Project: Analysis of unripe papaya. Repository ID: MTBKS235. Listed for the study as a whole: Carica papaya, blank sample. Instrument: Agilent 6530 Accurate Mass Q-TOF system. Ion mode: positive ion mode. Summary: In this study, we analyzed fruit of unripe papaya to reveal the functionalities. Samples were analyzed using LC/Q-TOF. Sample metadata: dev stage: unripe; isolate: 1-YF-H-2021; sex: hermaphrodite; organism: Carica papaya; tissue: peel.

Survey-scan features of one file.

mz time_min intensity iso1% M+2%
238.180 23.92 1.4e3 - -
111.984 23.93 1.2e3 - -
223.063 23.95 2.5e3 - -
163.038 23.95 2.4e3 - -
163.131 23.95 2.2e3 - -
217.107 23.99 2.0e3 - -
87.925 23.99 1.2e3 - -
182.977 24.00 1.4e3 - -
182.980 24.02 1.3e3 - -
163.129 24.03 2.3e3 - -
109.944 24.04 1.3e3 - -
313.163 24.08 1.8e3 - -
140.956 24.08 1.8e3 - -
291.179 24.09 2.5e3 - -
313.162 24.12 1.3e3 - -
217.109 24.19 1.6e3 - -
262.113 24.20 3.0e3 - -
77.039 24.20 1.6e3 - -
277.083 24.20 1.4e3 - -
182.980 24.23 1.5e3 - -
101.073 24.29 1.3e3 - -
163.131 24.31 2.9e3 - -
140.954 24.31 1.6e3 - -
182.979 24.36 1.6e3 - -
270.168 24.41 1.3e3 - -
256.157 24.41 1.2e3 - -
123.044 24.41 2.1e3 - -
241.132 24.41 1.6e3 - -
329.023 24.42 1.7e3 - -
182.977 24.43 1.6e3 - -
270.171 24.43 1.6e3 - -
189.020 24.43 1.3e3 - -
694.139 24.44 1.2e3 - -
77.039 24.44 3.1e3 - -
256.155 24.45 1.4e3 - -
241.135 24.45 1.6e3 - -
239.250 24.48 2.5e3 - -
111.984 24.50 1.2e3 - -
124.963 24.50 1.2e3 - -
228.198 24.50 1.2e3 - -
217.109 24.50 1.6e3 - -
87.926 24.52 1.2e3 - -
287.222 24.53 1.3e3 - -
228.196 24.55 1.8e3 - -
206.146 24.56 3.0e3 - -
140.955 24.56 1.7e3 - -
182.976 24.56 1.4e3 - -
408.307 24.57 1.2e3 - -
199.179 24.58 1.9e3 - -
252.158 24.58 1.8e3 - -
227.128 24.59 1.9e3 - -
262.115 24.61 1.4e3 - -
113.964 24.62 1.7e3 - -
109.944 24.63 1.3e3 - -
262.112 24.65 1.3e3 - -
240.132 24.66 1.5e3 - -
182.981 24.66 1.5e3 - -
182.977 24.71 1.4e3 - -
140.955 24.73 2.0e3 - -
87.925 24.74 1.4e3 - -
163.129 24.75 2.2e3 - -
240.130 24.75 1.3e3 - -
924.015 24.75 2.7e3 - -
59.053 24.78 1.7e3 - -
113.962 24.78 1.2e3 - -
182.975 24.82 1.4e3 - -
109.944 24.82 1.3e3 - -
128.951 24.82 1.2e3 - -
117.092 24.83 1.5e3 - -
694.141 24.88 1.2e3 - -
211.168 24.89 1.2e3 - -
87.927 24.91 1.2e3 - -
228.318 24.93 1.2e3 - -
694.150 24.95 1.2e3 - -
182.978 24.96 1.7e3 - -
193.156 24.96 1.5e3 - -
140.956 24.97 1.9e3 - -
124.962 24.99 1.4e3 - -
193.147 25.01 1.5e3 - -
694.140 25.02 1.2e3 - -
223.066 25.02 1.9e3 - -
128.952 25.05 1.2e3 - -
59.053 25.06 1.3e3 - -
163.131 25.07 1.8e3 - -
101.072 25.08 2.1e3 - -
230.248 25.08 1.6e3 - -
163.128 25.10 1.8e3 - -
274.273 25.11 1.4e3 - -
182.978 25.11 1.7e3 - -
113.963 25.12 1.3e3 - -
237.113 25.13 2.0e3 - -
59.055 25.15 1.3e3 - -
140.956 25.16 1.4e3 - -
87.926 25.16 1.3e3 - -
924.020 25.17 1.8e3 - -
214.000 25.18 1.3e3 - -
181.973 25.19 1.2e3 - -
101.073 25.19 1.8e3 - -
59.053 25.19 1.2e3 - -
694.139 25.22 1.2e3 - -
924.014 25.25 2.3e3 - -
182.977 25.25 1.7e3 - -
113.962 25.26 1.2e3 - -
140.956 25.27 1.3e3 - -
181.121 25.29 1.8e3 - -
113.963 25.31 1.4e3 - -
182.979 25.35 1.6e3 - -
59.055 25.38 1.4e3 - -
140.954 25.38 1.2e3 - -
140.957 25.40 1.2e3 - -
223.063 25.40 2.2e3 - -
408.308 25.44 1.2e3 - -
140.955 25.44 1.4e3 - -
159.156 25.45 2.2e3 - -
238.179 25.46 1.2e3 - -
182.977 25.47 1.8e3 - -
259.094 25.48 2.0e3 - -
238.117 25.48 1.2e3 - -
109.944 25.50 1.2e3 - -
121.169 25.51 1.2e3 - -
254.138 25.51 1.6e3 - -
113.963 25.51 1.2e3 - -
59.055 25.52 1.5e3 - -
140.959 25.52 1.2e3 - -
131.930 25.56 1.5e3 - -
217.108 25.57 2.2e3 - -
59.055 25.57 1.3e3 - -
228.195 25.57 2.1e3 - -
249.205 25.57 1.5e3 - -
182.973 25.57 1.3e3 - -
182.979 25.60 1.4e3 - -
408.306 25.66 1.2e3 - -
182.979 25.66 1.6e3 - -
228.195 25.68 1.9e3 - -
924.014 25.71 2.3e3 - -
748.035 25.72 1.2e3 - -
288.289 25.82 1.9e3 - -
182.978 25.83 1.6e3 - -
103.955 25.84 1.2e3 - -
163.131 25.88 2.0e3 - -
111.984 25.88 1.3e3 - -
113.963 25.89 1.4e3 - -
140.958 25.89 1.3e3 - -
131.930 25.90 1.7e3 - -
228.194 25.93 1.9e3 - -
59.057 25.93 1.5e3 - -
182.974 25.95 1.4e3 - -
163.128 25.98 1.7e3 - -
140.955 25.98 1.5e3 - -
109.943 26.02 1.2e3 - -
182.978 26.04 1.6e3 - -
140.958 26.07 1.3e3 - -
694.141 26.09 1.2e3 - -
228.196 26.11 1.6e3 - -
59.056 26.11 1.4e3 - -
228.193 26.13 1.7e3 - -
182.975 26.13 1.2e3 - -
113.963 26.15 1.2e3 - -
182.980 26.16 1.2e3 - -
59.056 26.20 1.3e3 - -
924.014 26.22 2.4e3 - -
418.223 26.22 2.1e3 - -
267.125 26.22 1.4e3 - -
425.135 26.22 2.2e3 - -
105.069 26.23 2.7e3 - -
228.196 26.25 1.8e3 - -
230.248 26.26 1.2e3 - -
214.252 26.29 1.9e3 - -
158.152 26.30 1.3e3 - -
59.056 26.32 1.4e3 - -
217.107 26.33 3.0e3 - -
140.957 26.34 1.3e3 - -
98.963 26.35 1.2e3 - -
121.139 26.36 2.8e3 - -
182.979 26.37 1.3e3 - -
172.168 26.39 2.2e3 - -
182.976 26.41 1.3e3 - -
182.980 26.44 1.3e3 - -
109.943 26.44 1.2e3 - -
163.131 26.44 1.8e3 - -
182.974 26.49 1.3e3 - -
217.108 26.52 2.8e3 - -
158.153 26.54 1.3e3 - -
218.110 26.58 1.2e3 - -
217.107 26.59 3.1e3 - -
59.056 26.61 1.6e3 - -
924.013 26.62 2.3e3 - -
140.958 26.63 1.3e3 - -
387.180 26.69 1.3e3 - -
182.976 26.70 1.4e3 - -
228.195 26.71 1.7e3 - -
239.129 26.72 2.7e3 - -
140.956 26.72 1.3e3 - -
265.104 26.79 2.2e3 - -
924.016 26.81 2.2e3 - -
694.141 26.83 1.4e3 - -
130.159 26.84 1.3e3 - -
239.129 26.85 2.8e3 - -
182.973 26.86 1.5e3 - -
238.180 26.86 1.2e3 - -
330.263 26.86 2.5e3 - -
140.958 26.86 1.2e3 - -
924.014 26.87 1.8e3 - -
228.195 26.87 1.5e3 - -
87.925 26.87 1.2e3 - -
182.977 26.88 1.7e3 - -
158.967 26.92 2.6e3 - -
131.930 26.93 1.6e3 - -
113.963 26.95 1.2e3 - -
239.127 26.96 3.0e3 - -
59.058 26.97 1.4e3 - -
163.132 26.99 1.7e3 - -
163.129 27.04 1.6e3 - -
59.054 27.06 1.5e3 - -
109.943 27.06 1.3e3 - -
149.025 27.07 3.1e3 - -
223.095 27.08 2.9e3 - -
149.023 27.08 3.1e3 - -
694.141 27.11 1.3e3 - -
149.027 27.12 1.7e3 - -
182.978 27.15 1.4e3 - -
59.057 27.15 1.3e3 - -
158.968 27.17 2.6e3 - -
182.971 27.19 1.2e3 - -
59.057 27.20 1.2e3 - -
158.966 27.23 2.2e3 - -
109.944 27.26 1.3e3 - -
924.014 27.27 2.2e3 - -
302.304 27.27 2.2e3 - -
98.977 27.27 1.3e3 - -
408.309 27.28 1.2e3 - -
131.929 27.28 1.5e3 - -
230.247 27.29 1.8e3 - -
239.128 27.32 3.1e3 - -
250.999 27.33 1.2e3 - -
59.057 27.35 1.5e3 - -
140.957 27.38 1.2e3 - -
182.975 27.39 1.5e3 - -
228.195 27.41 1.4e3 - -
408.306 27.41 1.2e3 - -
158.080 27.41 1.4e3 - -
228.197 27.42 1.3e3 - -
140.954 27.44 1.2e3 - -
230.247 27.46 1.8e3 - -
182.974 27.46 1.3e3 - -
239.128 27.46 2.6e3 - -
329.008 27.47 1.9e3 - -
217.143 27.48 1.6e3 - -
408.309 27.49 1.2e3 - -
185.112 27.52 1.3e3 - -
72.937 27.53 1.3e3 - -
182.975 27.54 1.4e3 - -
252.124 27.54 1.4e3 - -
163.131 27.56 2.0e3 - -
322.223 27.57 2.3e3 - -
228.195 27.59 1.7e3 - -
163.134 27.59 1.4e3 - -
158.968 27.61 2.2e3 - -
256.226 27.61 1.3e3 - -
239.127 27.63 3.1e3 - -
131.930 27.68 1.2e3 - -
219.195 27.70 2.4e3 - -
107.071 27.71 1.7e3 - -
59.058 27.72 1.6e3 - -
347.170 27.74 1.2e3 - -
239.130 27.74 2.0e3 - -
694.142 27.77 1.4e3 - -
158.968 27.77 2.8e3 - -
182.976 27.79 1.6e3 - -
408.308 27.81 1.3e3 - -
924.014 27.82 2.3e3 - -
417.217 27.83 1.5e3 - -
446.253 27.84 3.0e3 31 -
281.139 27.85 1.5e3 - -
228.195 27.85 1.2e3 - -
453.166 27.85 1.8e3 - -
119.086 27.86 2.5e3 - -
121.139 27.88 3.0e3 - -
694.141 27.88 1.3e3 - -
228.196 27.89 1.4e3 - -
217.143 27.89 1.4e3 - -
59.057 27.93 1.6e3 - -
239.128 27.95 2.8e3 - -
924.015 27.96 2.3e3 - -
163.128 27.96 1.4e3 - -
103.955 27.96 1.2e3 - -
182.969 27.96 1.2e3 - -
228.195 27.98 1.5e3 - -
182.973 28.00 1.2e3 - -
230.250 28.01 1.4e3 - -
239.131 28.02 2.7e3 - -
182.977 28.04 1.2e3 - -
130.130 28.07 1.4e3 - -
239.137 28.08 2.3e3 - -
184.004 28.08 1.5e3 - -
130.155 28.08 1.5e3 - -
228.194 28.08 1.2e3 - -
69.070 28.09 1.7e3 - -
199.169 28.10 2.8e3 - -
239.131 28.11 3.0e3 - -
230.247 28.12 1.7e3 - -
228.195 28.16 1.3e3 - -
131.930 28.19 1.4e3 - -
924.010 28.22 2.2e3 - -
244.226 28.23 2.1e3 - -
182.974 28.25 1.5e3 - -
228.196 28.26 1.6e3 - -
228.194 28.28 1.3e3 - -
274.272 28.29 1.2e3 - -
230.246 28.32 1.3e3 - -
694.139 28.32 1.3e3 - -
158.081 28.32 1.2e3 - -
182.972 28.33 1.2e3 - -
924.016 28.34 2.0e3 - -
59.057 28.35 1.4e3 - -
274.272 28.36 1.2e3 - -
140.958 28.37 1.3e3 - -
158.967 28.39 2.5e3 - -
924.015 28.41 2.0e3 - -
274.274 28.45 1.2e3 - -
59.055 28.45 1.2e3 - -
182.972 28.45 1.4e3 - -
163.132 28.46 1.7e3 - -
228.195 28.47 1.5e3 - -
158.970 28.48 2.2e3 - -
185.096 28.54 1.2e3 - -
230.246 28.54 1.5e3 - -
163.129 28.54 1.3e3 - -
182.974 28.55 1.3e3 - -
532.349 28.57 1.7e3 - -
183.080 28.58 1.2e3 - -
353.269 28.59 1.6e3 - -
131.929 28.60 1.3e3 - -
239.129 28.62 3.0e3 - -
694.140 28.64 1.5e3 - -
131.929 28.66 1.2e3 - -
228.196 28.68 1.4e3 - -
227.169 28.69 1.3e3 - -
129.127 28.69 1.7e3 - -
158.968 28.70 2.2e3 - -
163.130 28.74 1.7e3 - -
228.196 28.74 1.5e3 - -
158.081 28.75 1.3e3 - -
694.138 28.75 1.3e3 - -
258.277 28.76 1.3e3 - -
185.096 28.77 1.2e3 - -
182.974 28.77 1.5e3 - -
748.038 28.78 1.2e3 - -
230.246 28.81 1.4e3 - -
228.195 28.81 1.4e3 - -
237.112 28.85 2.1e3 - -
149.024 28.86 1.9e3 - -
182.966 28.86 1.5e3 - -
185.096 28.86 1.3e3 - -
163.131 28.91 1.8e3 - -
533.351 28.93 1.7e3 - -
694.142 28.93 1.5e3 - -
182.971 28.94 1.3e3 - -
158.082 28.94 1.2e3 - -
297.082 28.96 1.2e3 - -
408.307 28.97 1.4e3 - -
185.096 28.98 1.3e3 - -
230.248 29.01 1.3e3 - -
158.968 29.02 2.0e3 - -
60.045 29.02 1.4e3 - -
196.104 29.02 1.2e3 - -
182.969 29.03 1.3e3 - -
199.167 29.03 2.3e3 - -
105.034 29.03 1.4e3 - -
239.128 29.05 3.1e3 - -
167.070 29.05 2.3e3 - -
221.120 29.05 1.2e3 - -
59.058 29.06 2.0e3 - -
215.163 29.07 1.7e3 - -
924.019 29.08 1.8e3 - -
182.973 29.09 1.3e3 - -
261.108 29.10 3.1e3 - -
199.170 29.13 1.2e3 - -
195.106 29.14 1.3e3 - -
199.168 29.17 1.5e3 - -
163.133 29.18 1.7e3 - -
182.971 29.18 1.3e3 - -
59.059 29.26 1.5e3 - -
182.972 29.26 1.4e3 - -
199.169 29.27 1.6e3 - -
237.183 29.27 1.8e3 - -
228.195 29.27 1.6e3 - -
297.081 29.28 1.5e3 - -
158.080 29.30 1.5e3 - -
158.153 29.30 1.3e3 - -
182.968 29.30 1.3e3 - -
59.057 29.31 1.5e3 - -
694.140 29.32 1.4e3 - -
163.131 29.33 1.9e3 - -
277.216 29.34 1.3e3 - -
228.196 29.35 1.3e3 - -
748.042 29.37 1.2e3 - -
274.274 29.37 1.4e3 - -
199.165 29.40 1.5e3 - -
185.094 29.40 1.3e3 - -
